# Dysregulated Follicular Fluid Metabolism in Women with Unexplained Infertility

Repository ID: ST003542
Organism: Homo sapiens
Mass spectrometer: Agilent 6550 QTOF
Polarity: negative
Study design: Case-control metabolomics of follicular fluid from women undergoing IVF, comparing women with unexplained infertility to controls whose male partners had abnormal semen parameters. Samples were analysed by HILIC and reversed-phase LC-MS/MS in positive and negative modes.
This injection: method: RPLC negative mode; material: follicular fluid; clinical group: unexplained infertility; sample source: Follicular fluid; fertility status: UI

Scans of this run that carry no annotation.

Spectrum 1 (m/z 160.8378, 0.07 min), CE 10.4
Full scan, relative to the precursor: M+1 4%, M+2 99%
strong (>30%): 118.026 160.837
medium (5-30%): 116.910 142.990

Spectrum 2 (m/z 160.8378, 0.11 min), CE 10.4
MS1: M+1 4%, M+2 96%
strong (>30%): 160.838
medium (5-30%): 116.922 118.027 133.008
weak (<5%): 115.907

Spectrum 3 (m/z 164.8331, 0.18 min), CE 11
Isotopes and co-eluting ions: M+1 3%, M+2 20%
strong (>30%): 120.928 122.928 126.900 164.832
medium (5-30%): 121.875 148.875

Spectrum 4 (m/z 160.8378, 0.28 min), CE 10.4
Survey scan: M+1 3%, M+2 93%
strong (>30%): 160.838
medium (5-30%): 160.809

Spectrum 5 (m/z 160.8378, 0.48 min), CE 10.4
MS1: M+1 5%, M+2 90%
strong (>30%): 160.838
medium (5-30%): 160.797

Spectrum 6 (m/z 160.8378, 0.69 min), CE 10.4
strong (>30%): 160.837
medium (5-30%): 112.887 116.923 118.012 118.027 118.919 140.987
weak (<5%): 112.912 112.946

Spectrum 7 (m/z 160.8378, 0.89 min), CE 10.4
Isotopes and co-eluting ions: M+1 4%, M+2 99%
strong (>30%): 160.836
medium (5-30%): 117.950 118.027 118.910

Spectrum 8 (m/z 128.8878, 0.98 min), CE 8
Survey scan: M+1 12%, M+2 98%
strong (>30%): 128.888
medium (5-30%): 106.973

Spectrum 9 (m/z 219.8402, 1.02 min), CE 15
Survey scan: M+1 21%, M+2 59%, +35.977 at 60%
strong (>30%): 110.907 166.840 166.859 184.833 184.868 201.830 203.811 203.829
medium (5-30%): 110.892 119.895 126.975 132.920 134.879 140.958 144.867 147.900 149.079 149.893 155.994 158.869 160.826 163.826 164.953 167.854 168.856 169.826 176.914 176.977 179.117 180.989 185.862 186.840 186.868 186.978 202.906 219.842

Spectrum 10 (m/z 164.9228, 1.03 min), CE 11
strong (>30%): 120.931
medium (5-30%): 121.944 122.907 129.866 151.826

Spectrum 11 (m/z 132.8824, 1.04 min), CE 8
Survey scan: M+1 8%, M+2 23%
strong (>30%): 132.883
medium (5-30%): 132.849
weak (<5%): 132.936 133.137

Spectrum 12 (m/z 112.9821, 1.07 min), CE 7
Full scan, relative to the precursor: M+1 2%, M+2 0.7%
strong (>30%): 112.984

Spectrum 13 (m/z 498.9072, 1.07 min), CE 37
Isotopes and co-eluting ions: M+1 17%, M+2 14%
strong (>30%): 112.983 150.885 152.879 154.970 170.936 176.961
medium (5-30%): 103.958 110.975 112.961 112.994 113.980 119.936 121.940 126.951 140.913 154.936 167.015 171.947 172.935 174.961 175.941 176.938 200.962 201.950 204.937 208.821 210.831 248.946 267.031 268.781 268.893 268.945 276.824
weak (<5%): 102.956 104.944 155.907

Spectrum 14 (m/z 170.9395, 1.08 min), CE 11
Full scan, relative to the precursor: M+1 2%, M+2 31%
strong (>30%): 112.981
medium (5-30%): 128.939
weak (<5%): 126.944

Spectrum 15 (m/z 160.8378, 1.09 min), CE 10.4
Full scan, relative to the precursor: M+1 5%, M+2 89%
strong (>30%): 160.837

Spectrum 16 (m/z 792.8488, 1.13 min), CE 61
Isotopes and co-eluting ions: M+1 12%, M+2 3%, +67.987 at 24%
strong (>30%): 112.982 154.970
medium (5-30%): 110.981 204.966 248.954
weak (<5%): 155.972

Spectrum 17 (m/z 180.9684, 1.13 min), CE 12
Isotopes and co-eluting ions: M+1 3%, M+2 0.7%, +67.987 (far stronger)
strong (>30%): 108.012 112.964 112.982 115.039 124.007
medium (5-30%): 114.077

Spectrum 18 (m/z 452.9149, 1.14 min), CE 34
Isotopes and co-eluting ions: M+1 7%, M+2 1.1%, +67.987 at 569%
strong (>30%): 110.980 112.983 154.969
medium (5-30%): 146.982 204.945 204.965 248.957
weak (<5%): 110.956 120.885 123.941 126.946 146.957 148.935 150.886 152.882 164.103 170.939 172.938 180.969 202.921 212.836 295.931 322.393

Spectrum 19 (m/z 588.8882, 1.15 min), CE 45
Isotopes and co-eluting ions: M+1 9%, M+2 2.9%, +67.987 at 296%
strong (>30%): 112.982 154.970
medium (5-30%): 150.883 170.939 204.967 248.955
weak (<5%): 101.031 104.951 110.982 113.974 115.940 119.946 120.874 126.932 126.954 128.880 128.928 146.863 146.961 152.880 154.874 155.963 167.015 170.913 204.936 210.820 246.955 248.928 266.784 290.945 337.994 338.790

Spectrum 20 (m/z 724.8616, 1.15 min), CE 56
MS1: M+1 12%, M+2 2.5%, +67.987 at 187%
strong (>30%): 112.981 154.969
medium (5-30%): 113.976 146.981 148.858 150.884 152.879 170.937 204.966 235.010 248.955 250.949 270.795 340.784
weak (<5%): 110.979 126.939 131.006 144.855 150.872 160.888 172.931 178.986 196.954 229.033 266.768 268.794 270.753 276.859 290.945 297.040 299.066 308.891 319.903 360.981 440.670 446.661

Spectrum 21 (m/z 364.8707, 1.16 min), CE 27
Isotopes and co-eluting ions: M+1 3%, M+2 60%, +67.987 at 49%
strong (>30%): 112.982 154.969
medium (5-30%): 102.949 110.980 113.985 120.977 126.942 126.951 128.948 130.036 170.940 172.937 185.083 204.946 217.001
weak (<5%): 104.033 129.050 130.860 132.988 136.965 145.997 162.870 169.944 173.985 174.956 176.942 176.983 177.962 185.111 194.038 206.899 220.058 248.956 249.038 252.921

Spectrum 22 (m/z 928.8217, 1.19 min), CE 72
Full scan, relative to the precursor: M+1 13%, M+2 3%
strong (>30%): 112.983 154.969
medium (5-30%): 112.963 126.943 170.938 204.917 204.965 216.956 248.952 270.788
weak (<5%): 110.968 110.979 113.988 119.945 146.974 154.048 155.973 173.990 183.973 194.960 205.933 230.857 236.856 249.952 266.745 266.796 290.936 322.993 344.032 346.815 348.815 359.859 364.864 447.876 721.532

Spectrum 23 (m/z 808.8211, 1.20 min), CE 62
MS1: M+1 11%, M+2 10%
strong (>30%): 112.982 154.969
medium (5-30%): 110.981 150.884 204.965 248.914 248.955 266.797
weak (<5%): 110.960 128.027 145.056 152.879 154.877 155.973 170.939 172.940 175.907 189.990 196.934 196.954 200.977 202.040 208.841 210.816 210.836 212.833 239.086 268.765 268.795 272.765 290.940 326.898 332.898 388.863 413.862 558.784

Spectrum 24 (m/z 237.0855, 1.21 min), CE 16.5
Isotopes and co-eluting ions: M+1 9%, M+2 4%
strong (>30%): 237.086
weak (<5%): 102.955 103.037 106.974 110.905 112.983 120.984 122.025 126.097 126.952 129.950 135.079 138.034 151.110 153.025 154.978 162.977 163.028 176.991 179.017 179.042 179.061 180.063 190.989 191.042 193.054 195.061 198.997 207.069 216.982 218.980 235.067

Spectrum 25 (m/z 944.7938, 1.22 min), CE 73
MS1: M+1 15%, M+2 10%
strong (>30%): 112.983 113.057 130.071 154.965 170.943 187.994 234.876 266.796 270.790 295.046 296.995 627.103
medium (5-30%): 126.951 150.866 172.930 206.914 208.837 209.058 210.834 228.870 228.896 237.046 248.957 253.018 266.752 268.797 272.738 285.106 312.910 332.970 374.753 468.875 597.678 616.743 690.328 825.633

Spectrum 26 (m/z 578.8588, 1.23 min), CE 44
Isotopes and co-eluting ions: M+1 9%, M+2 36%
strong (>30%): 112.981 152.880 154.970 170.941
medium (5-30%): 110.981 117.925 125.870 126.944 130.087 134.995 144.868 145.058 146.981 148.977 150.868 152.849 154.878 156.991 164.822 178.981 187.005 198.913 206.024 206.929 210.815 230.915 237.086 238.036 238.090 248.954 263.078 266.790 268.800 270.802 290.066 300.976

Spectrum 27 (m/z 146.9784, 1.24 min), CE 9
strong (>30%): 104.958 117.997 128.991
medium (5-30%): 129.015

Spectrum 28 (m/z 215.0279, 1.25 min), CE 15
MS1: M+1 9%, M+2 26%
strong (>30%): 100.031 104.026 112.901 128.096 128.876 141.090 146.974 148.040 157.071 166.988 177.919 179.918 198.904
medium (5-30%): 125.862 128.123 141.066 143.993 167.980 168.983 171.017

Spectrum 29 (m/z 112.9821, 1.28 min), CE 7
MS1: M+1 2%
strong (>30%): 112.985

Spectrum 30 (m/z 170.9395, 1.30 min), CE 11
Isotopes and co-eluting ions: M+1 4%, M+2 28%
strong (>30%): 104.994 112.983 128.873 131.079 142.991
medium (5-30%): 100.966 101.001 105.993 111.072 113.009 118.929 126.878 127.072 130.041 130.085 136.843 136.932 154.910

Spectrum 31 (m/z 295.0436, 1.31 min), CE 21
strong (>30%): 237.085
medium (5-30%): 116.990 119.938 238.088 239.083 248.983 256.981
weak (<5%): 102.949 106.971 110.906 121.012 123.913 149.918 154.878 160.932 184.853 200.009 229.988 238.052 254.984 261.843 277.045 295.045

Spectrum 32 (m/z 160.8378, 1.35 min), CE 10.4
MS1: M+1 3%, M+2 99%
strong (>30%): 103.051 123.998 147.038 160.837
medium (5-30%): 106.024 116.929 119.045 136.932 149.067

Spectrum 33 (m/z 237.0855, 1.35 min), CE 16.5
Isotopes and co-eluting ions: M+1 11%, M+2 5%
strong (>30%): 237.084
medium (5-30%): 106.974 164.032 178.959 179.052 202.883
weak (<5%): 104.991 110.034 110.056 110.890 110.908 112.876 112.957 116.914 117.993 126.922 128.014 138.952 144.101 158.922 165.082 167.043 178.878 179.032 180.054 182.934 184.048 191.982 192.832 193.048 201.945 202.010 203.040 206.068 218.985 219.831

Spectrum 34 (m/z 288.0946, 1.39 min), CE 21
strong (>30%): 200.981 288.095
medium (5-30%): 109.021 112.974 114.918 132.992 134.018 153.036 154.867 155.087 157.988 160.804 160.841 162.834 170.883 172.990 176.867 177.071 186.926 199.897 202.920 204.951 206.098 207.001 217.910 220.980 228.959 228.996 229.022 230.003 230.024 230.849 232.916 234.956 247.984 270.059

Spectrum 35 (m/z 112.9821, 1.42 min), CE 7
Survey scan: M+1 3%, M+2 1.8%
strong (>30%): 112.983
medium (5-30%): 100.160 110.304

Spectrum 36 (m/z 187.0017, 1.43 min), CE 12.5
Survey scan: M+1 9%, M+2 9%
strong (>30%): 107.047
medium (5-30%): 107.028 108.050 114.018 130.070 144.118 187.003
weak (<5%): 104.994 105.033 125.868 145.878 154.892 168.828

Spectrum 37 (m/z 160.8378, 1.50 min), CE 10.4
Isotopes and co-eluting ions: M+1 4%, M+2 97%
strong (>30%): 160.840
medium (5-30%): 101.019 118.022 118.971 121.061 147.045

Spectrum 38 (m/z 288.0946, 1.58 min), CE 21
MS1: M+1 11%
strong (>30%): 105.957 125.082 134.046 137.046 160.837 170.877 172.876 177.073 196.911 210.071 214.914 219.847 234.889 269.982 288.098
medium (5-30%): 102.001 112.070 114.979 138.014 152.861 170.972 178.083 187.021 205.953 214.880 221.943 221.984 229.023 231.055 236.835 236.887 238.035 252.883 254.847 259.039 268.972

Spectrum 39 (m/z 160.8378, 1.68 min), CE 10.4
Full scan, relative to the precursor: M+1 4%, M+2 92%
strong (>30%): 160.839
medium (5-30%): 116.925 118.979 134.018
weak (<5%): 146.038

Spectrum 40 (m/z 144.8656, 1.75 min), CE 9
strong (>30%): 144.867
medium (5-30%): 100.955 102.033
weak (<5%): 130.119
